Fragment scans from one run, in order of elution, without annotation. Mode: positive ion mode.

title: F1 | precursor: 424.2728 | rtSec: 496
# mz	intensity %
99.0992	10
147.0411	8
156.0947	11
164.1486	10
168.1479	9
189.0549	9
199.1178	11
202.1187	8
229.0748	9
281.0676	8
287.1328	11
293.0356	8
327.1499	10
363.8940	8
367.1461	13
371.4214	9
381.1042	9
403.1346	11
405.0908	9
421.7882	10
422.2775	9
424.2692	100

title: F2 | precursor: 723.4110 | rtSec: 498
# mz	intensity %
81.0713	11
97.0649	11
120.0821	13
121.0994	12
170.0989	15
183.0427	14
201.0531	11
220.2148	11
220.9875	11
222.2210	66
242.1164	17
256.9165	11
265.0786	14
277.2310	17
282.1117	12
290.0569	15
315.0599	11
371.0286	10
501.1353	14
599.5060	27
600.5090	12
723.4159	100

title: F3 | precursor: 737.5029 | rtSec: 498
# mz	intensity %
116.0612	5
120.0827	6
210.0552	6
213.1004	6
216.9557	5
251.0717	11
281.0797	22
287.0711	5
306.2763	9
307.2724	5
327.1790	7
333.0835	6
337.2135	6
349.1459	5
367.1139	8
444.2501	6
493.3284	6
515.2058	6
567.0605	7
634.2015	7
659.2744	5
737.5029	100

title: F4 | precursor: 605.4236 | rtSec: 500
# mz	intensity %
81.0310	4
125.0571	9
183.1048	3
195.0974	3
205.0345	3
243.1709	7
265.0424	3
281.0799	6
345.2396	31
346.1593	3
347.2564	3
349.1394	31
349.2789	3
350.1407	4
350.2780	3
365.1506	3
409.2151	3
433.2135	3
446.2071	3
476.1541	3
491.1451	3
605.4225	100

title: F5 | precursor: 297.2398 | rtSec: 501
# mz	intensity %
123.1151	8
168.0434	7
175.0442	13
179.0695	5
187.0362	5
193.1157	4
213.0553	9
225.0535	5
229.0878	5
230.1169	6
231.0012	5
231.0993	5
238.1068	6
244.0830	4
245.1148	5
257.0631	6
264.0713	5
282.0829	7
283.0686	7
283.0914	10
293.1700	5
297.2416	100

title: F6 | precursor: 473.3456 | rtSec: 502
# mz	intensity %
155.0732	2
159.0411	2
188.0773	2
206.1670	3
229.0858	14
230.0898	4
233.1986	2
243.0625	2
243.1139	6
245.1199	6
246.8943	2
249.1051	2
266.0774	2
285.1192	2
310.1522	2
384.1978	2
385.3176	2
393.0056	2
471.2651	3
471.3153	3
471.3423	4
473.3448	100

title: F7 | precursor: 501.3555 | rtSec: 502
# mz	intensity %
125.0343	5
130.0753	6
140.0654	5
193.1607	5
229.0879	15
233.0925	6
259.0589	5
259.0948	18
272.0752	7
293.1710	6
321.2754	9
323.1464	5
337.2039	6
367.1163	6
398.1899	5
463.3188	8
465.9197	5
470.3392	7
498.9002	5
499.2523	11
499.3031	7
501.3571	100

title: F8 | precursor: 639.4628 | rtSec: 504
# mz	intensity %
139.0755	27
155.0847	100
157.0987	54
169.0999	27
171.1176	24
197.1360	24
199.1467	24
209.1345	22
293.2278	60
294.2292	56
311.1689	34
311.2369	23
312.2404	22
313.1773	46
314.1876	23
353.2058	41
449.3047	51
450.2247	26
577.2695	21
636.2946	37
637.3083	32
639.4541	50

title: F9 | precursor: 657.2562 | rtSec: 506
# mz	intensity %
407.1896	13
408.1902	12
439.1439	11
440.1873	17
441.1920	32
442.1877	12
443.1903	16
449.1931	13
453.1567	24
467.1714	23
468.1790	17
469.1848	26
481.1544	27
482.1552	14
569.2391	35
570.2457	12
597.2346	100
598.2361	55
599.2327	38
654.2986	48
655.3069	33
657.2595	93

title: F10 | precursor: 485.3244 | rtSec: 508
# mz	intensity %
135.1156	5
164.9342	4
169.1012	4
175.0419	4
187.0379	31
229.0844	9
243.1026	4
253.2226	4
259.0964	21
259.1343	4
273.0755	6
284.1003	4
287.2003	4
287.2236	4
295.0996	6
321.2758	18
322.2686	4
421.1248	4
442.3436	5
468.2282	4
483.3419	11
485.3264	100

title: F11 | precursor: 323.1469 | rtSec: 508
# mz	intensity %
105.0696	6
152.0302	3
165.0737	4
211.0736	5
212.0873	4
236.0922	4
239.0687	12
241.0856	4
255.0675	6
271.1012	4
281.0796	51
282.0831	6
283.0881	6
286.0498	4
292.1957	6
297.1098	14
299.0894	9
301.6946	4
311.0825	4
321.1483	7
321.2387	17
323.1480	100

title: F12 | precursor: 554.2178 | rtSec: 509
# mz	intensity %
105.0764	10
165.0879	14
199.0733	15
239.0563	16
242.0449	18
267.0538	17
268.0644	10
280.0474	12
308.0452	11
308.0906	14
309.1675	17
310.1079	73
311.1123	9
329.2082	19
338.1038	31
339.1029	11
465.1596	11
468.1134	11
503.3058	13
509.9576	10
521.2870	12
554.2148	100

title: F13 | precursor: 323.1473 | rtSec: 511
# mz	intensity %
81.0654	8
112.9862	5
159.0667	5
163.1425	6
165.0684	7
183.0543	7
194.9669	5
213.0503	7
219.1666	5
257.0771	10
263.0658	6
271.0978	8
280.6884	5
281.0765	63
282.0841	21
294.0745	7
299.0876	10
304.1841	5
305.2476	6
309.0968	6
321.1373	12
323.1469	100

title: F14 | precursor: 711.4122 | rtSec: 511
# mz	intensity %
120.0799	23
201.1175	14
210.2245	69
221.1181	10
231.0490	17
266.0852	11
281.0808	11
304.2706	10
313.2739	10
319.0588	10
357.2932	21
383.2569	15
389.2646	14
409.3385	11
451.2272	10
467.3473	22
479.1680	17
481.3285	20
483.2333	14
485.3865	13
698.2207	16
711.4127	100

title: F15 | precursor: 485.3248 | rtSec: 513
# mz	intensity %
124.9348	10
170.9806	7
177.1539	6
187.0374	43
193.0453	6
198.9751	7
217.0474	7
229.0870	6
259.0946	34
263.0267	7
313.2769	8
321.2820	17
337.2622	6
369.1146	5
436.1342	6
457.2934	5
469.3287	8
482.1731	6
482.3106	5
483.2474	50
483.3462	9
485.3237	100

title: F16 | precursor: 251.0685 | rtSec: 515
# mz	intensity %
123.0042	16
131.0085	11
163.0117	11
166.0884	11
195.0593	8
196.0560	7
206.0985	7
213.0768	14
251.0713	100

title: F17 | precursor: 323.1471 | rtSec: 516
# mz	intensity %
155.0856	12
163.0734	11
163.1493	7
169.0521	9
183.0795	10
185.0584	15
200.0453	7
210.0662	7
213.0526	8
239.0715	18
241.0515	28
253.0599	7
281.0782	80
282.0862	28
285.1278	9
287.1216	7
290.9415	8
294.0748	18
295.0797	7
297.1040	10
299.0847	23
323.1478	100

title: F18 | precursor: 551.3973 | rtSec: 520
# mz	intensity %
121.1009	3
131.0025	11
149.0098	5
206.1244	6
229.0858	3
243.1386	2
245.2282	2
263.2332	3
319.1934	10
320.1995	2
337.2051	14
338.2111	5
374.2587	100
374.7600	44
375.2588	13
375.7637	4
551.3909	3

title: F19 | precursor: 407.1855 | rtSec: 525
# mz	intensity %
121.0642	4
135.0447	3
135.0796	5
185.0580	2
189.0186	9
189.0533	7
213.0524	3
231.0650	69
232.0686	20
249.0792	8
250.0770	2
258.0929	2
349.1180	4
351.1235	100
352.1274	20
353.1299	2
389.3293	2
405.1256	6
405.1699	13
407.1880	12

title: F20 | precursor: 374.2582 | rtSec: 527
# mz	intensity %
81.0708	2
95.0861	5
109.1035	4
123.1178	3
131.0032	15
132.0047	2
133.0350	2
149.0132	6
163.1508	2
223.0479	2
229.0851	3
243.1423	5
245.2279	4
263.2387	4
300.1781	2
319.1951	9
320.1988	2
337.2056	18
337.2692	2
338.2070	3
355.2061	3
374.2581	100

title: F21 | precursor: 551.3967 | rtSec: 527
# mz	intensity %
81.0716	2
95.0840	2
123.1168	2
131.0006	7
137.1314	2
197.1197	9
206.1268	3
243.1458	4
263.2299	2
319.1953	12
320.1976	4
337.2053	12
338.2099	8
374.2586	100
374.7596	52
374.8169	2
375.2642	8
394.7699	4
509.2916	3
549.3627	5

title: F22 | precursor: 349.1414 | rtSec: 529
# mz	intensity %
86.0948	5
117.9961	5
123.0424	5
135.1164	3
140.9916	5
188.9518	5
189.9386	5
233.1743	4
235.1237	3
237.1132	4
245.0856	9
260.8484	3
261.1622	4
279.2265	4
281.1737	5
289.1418	8
317.1659	5
318.0515	6
325.1017	4
335.0968	4
347.2595	3
349.1414	100

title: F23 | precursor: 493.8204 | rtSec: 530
# mz	intensity %
227.1255	2
251.0713	2
265.0853	8
266.0888	2
267.0961	2
295.6808	2
310.1971	3
310.6996	2
315.1894	2
322.1924	2
324.1961	2
367.2457	2
374.2544	2
380.7434	2
394.7663	2
423.2815	6
424.2874	2
428.2721	2
479.8282	7
480.3230	3
485.3172	3
493.8192	100

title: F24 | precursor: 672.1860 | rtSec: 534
# mz	intensity %
125.0581	18
137.1311	14
243.1698	19
345.2307	19
349.1389	35
349.1727	14
396.0770	15
481.1492	14
494.1070	14
508.1254	15
524.1400	35
525.1464	19
552.1237	21
609.1287	14
610.1495	34
610.1986	16
611.1511	51
623.2484	25
644.1843	56
669.1746	15
670.1729	26
672.1780	100

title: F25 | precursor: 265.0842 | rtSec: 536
# mz	intensity %
93.0549	8
113.0574	12
119.0078	9
134.0581	13
137.1398	11
154.9836	10
161.1266	7
177.0607	8
195.0589	11
195.9746	10
199.0132	7
200.0570	9
202.0689	9
203.0439	8
212.1497	12
213.0904	5
218.0571	8
219.0745	5
228.9308	8
239.1971	7
253.1625	16
265.0853	100

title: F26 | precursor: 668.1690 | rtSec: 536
# mz	intensity %
243.2119	7
313.1520	8
345.2397	14
411.1053	11
480.1410	20
481.1405	7
493.1205	7
506.1130	11
507.1185	10
508.1224	11
509.1341	7
510.1261	8
512.1049	7
520.0945	12
521.1011	9
535.1204	9
608.1501	100
609.0906	8
609.1520	49
610.1510	39
611.1386	11
668.1672	44

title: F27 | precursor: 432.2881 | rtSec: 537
# mz	intensity %
107.0500	2
123.0782	3
135.1248	2
151.0757	100
152.0793	6
191.1053	3
229.0817	3
425.0384	2
432.2901	50

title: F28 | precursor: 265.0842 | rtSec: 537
# mz	intensity %
107.0844	30
130.8889	28
134.0593	24
141.0227	34
145.0295	19
148.1115	31
151.0708	31
152.9530	26
157.0184	35
159.0370	26
163.0684	38
180.9947	31
183.9699	26
186.0959	44
192.0598	41
223.0300	21
226.1454	15
231.1196	45
244.1546	23
262.1683	100

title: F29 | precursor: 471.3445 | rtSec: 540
# mz	intensity %
109.0678	5
151.0748	8
151.1087	6
173.0586	5
178.0810	5
190.0574	4
193.0840	5
211.0842	5
227.1852	4
229.0878	12
240.9755	4
243.0767	4
243.0986	5
244.1384	4
252.0590	5
253.0687	5
262.0893	6
335.3085	6
434.2550	5
469.2532	5
469.3333	10
471.3435	100

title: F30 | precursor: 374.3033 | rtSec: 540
# mz	intensity %
113.0590	10
153.0255	9
156.0953	8
159.1156	10
175.0405	9
189.0073	8
197.1352	7
200.9872	11
211.1489	7
241.0508	8
252.2754	7
258.0868	13
275.1573	10
286.0873	14
294.0133	7
306.2392	9
313.0440	10
328.0687	10
334.0351	8
351.8866	9
371.7027	10
374.3027	100

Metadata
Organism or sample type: Citrus sinensis
Mass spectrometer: maXis 4G
Preparation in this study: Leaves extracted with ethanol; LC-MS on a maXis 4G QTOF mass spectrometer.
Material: leaf
Method: maXis 4G LC-MS
Extract: ethanol
Title: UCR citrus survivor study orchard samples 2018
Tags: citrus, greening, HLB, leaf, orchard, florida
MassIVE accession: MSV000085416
